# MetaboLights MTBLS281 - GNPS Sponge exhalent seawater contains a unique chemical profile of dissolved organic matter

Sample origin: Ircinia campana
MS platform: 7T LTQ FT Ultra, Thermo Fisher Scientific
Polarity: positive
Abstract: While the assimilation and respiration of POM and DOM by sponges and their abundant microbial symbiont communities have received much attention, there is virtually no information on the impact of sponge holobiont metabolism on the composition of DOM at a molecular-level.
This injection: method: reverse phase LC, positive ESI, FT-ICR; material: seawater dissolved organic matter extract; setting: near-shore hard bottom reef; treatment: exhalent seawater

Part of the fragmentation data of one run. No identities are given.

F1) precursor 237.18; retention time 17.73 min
[(219.1462 100) / (165.0776 27) / (201.2425 11) / (163.1024 10) / (147.0029 9) / (191.1867 8) / (195.0885 7) / (149.1015 6) / (209.1839 6) / (177.1320 6) / (205.0278 4) / (123.0082 4) / (181.0723 3) / (161.1537 3) / (193.1089 3) / (167.1052 2) / (179.1927 2)]

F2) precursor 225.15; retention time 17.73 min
[(207.0626 100) / (165.0170 28) / (179.1639 19) / (197.1624 14) / (183.1309 12) / (208.1451 11) / (189.2251 10) / (195.0564 9) / (206.1891 8) / (146.9964 8) / (168.9873 7) / (167.0959 7) / (181.0368 7) / (136.9051 4) / (180.1729 4) / (184.1353 4) / (153.0500 4) / (210.2371 4)]

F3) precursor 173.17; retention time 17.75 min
[(131.1120 100) / (130.0143 97) / (115.9552 47) / (117.0490 31) / (131.8871 6)]

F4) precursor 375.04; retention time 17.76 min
[(247.0432 100) / (357.1620 51) / (356.1827 19) / (225.0295 9) / (329.0686 8) / (339.1017 8) / (149.0129 6) / (138.9268 6) / (328.2185 5) / (248.0072 4) / (331.2280 4) / (311.0653 4) / (330.3175 3) / (313.2317 3) / (321.2200 3) / (338.1284 3) / (315.1211 2) / (358.0289 2)]

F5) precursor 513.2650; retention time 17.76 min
[(441.2382 100) / (495.1216 41) / (295.1507 34) / (442.3259 15) / (241.1225 14) / (477.1782 8) / (496.1684 6) / (469.4389 6) / (451.3597 6) / (369.0857 5) / (431.1501 5) / (385.2057 4) / (494.2294 4) / (453.4270 4) / (467.0677 3) / (450.6779 3) / (204.8941 3)]

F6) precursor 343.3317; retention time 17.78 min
[(172.1776 100) / (173.0741 99) / (326.1764 16) / (327.1395 9) / (298.9615 6) / (300.2079 2)]

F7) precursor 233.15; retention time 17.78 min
[(215.0624 100) / (191.0295 73) / (159.0616 36) / (205.0133 24) / (149.0315 23) / (171.0538 22) / (108.9831 22) / (187.0604 21) / (173.1092 18) / (120.9680 18) / (189.1210 12) / (175.1234 12) / (176.9871 12) / (145.1065 8) / (216.0223 7) / (163.2033 6) / (131.0969 5) / (197.0191 5)]

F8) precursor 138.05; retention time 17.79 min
[(121.0024 100) / (110.0010 98) / (120.0028 82) / (97.0241 71) / (111.1036 23) / (122.9415 7) / (93.0833 3) / (94.0000 2)]

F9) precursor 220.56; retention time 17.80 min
[(202.0972 100) / (203.0153 89) / (193.0255 76) / (178.9897 35) / (175.1437 30) / (178.1549 23) / (165.0348 20) / (192.1465 17) / (176.1414 13) / (174.2157 11) / (204.1566 11) / (160.1932 10) / (161.0067 9) / (190.0486 9) / (187.2232 7) / (151.0558 7) / (147.9077 7) / (118.9559 7)]

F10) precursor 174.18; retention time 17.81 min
[(131.0107 100) / (132.0891 93) / (130.0887 57) / (116.9891 45) / (118.0530 41) / (115.9388 16) / (156.0037 8) / (59.8910 6)]

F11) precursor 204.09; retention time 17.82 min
[(185.9597 100) / (125.9500 54) / (167.9438 34) / (138.0841 12) / (176.0545 9) / (144.0869 6) / (162.1459 5) / (186.8511 2) / (162.9778 2)]

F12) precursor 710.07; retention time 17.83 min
[(691.2918 100) / (692.1960 72) / (693.0755 28) / (655.4357 22) / (651.4465 18) / (646.8425 17) / (665.3311 16) / (648.4942 14) / (645.9568 14) / (678.1937 13) / (663.3327 13) / (677.5316 11) / (628.5413 11) / (674.9938 11) / (663.9141 11) / (645.2543 10) / (555.8444 10) / (666.3022 10)]
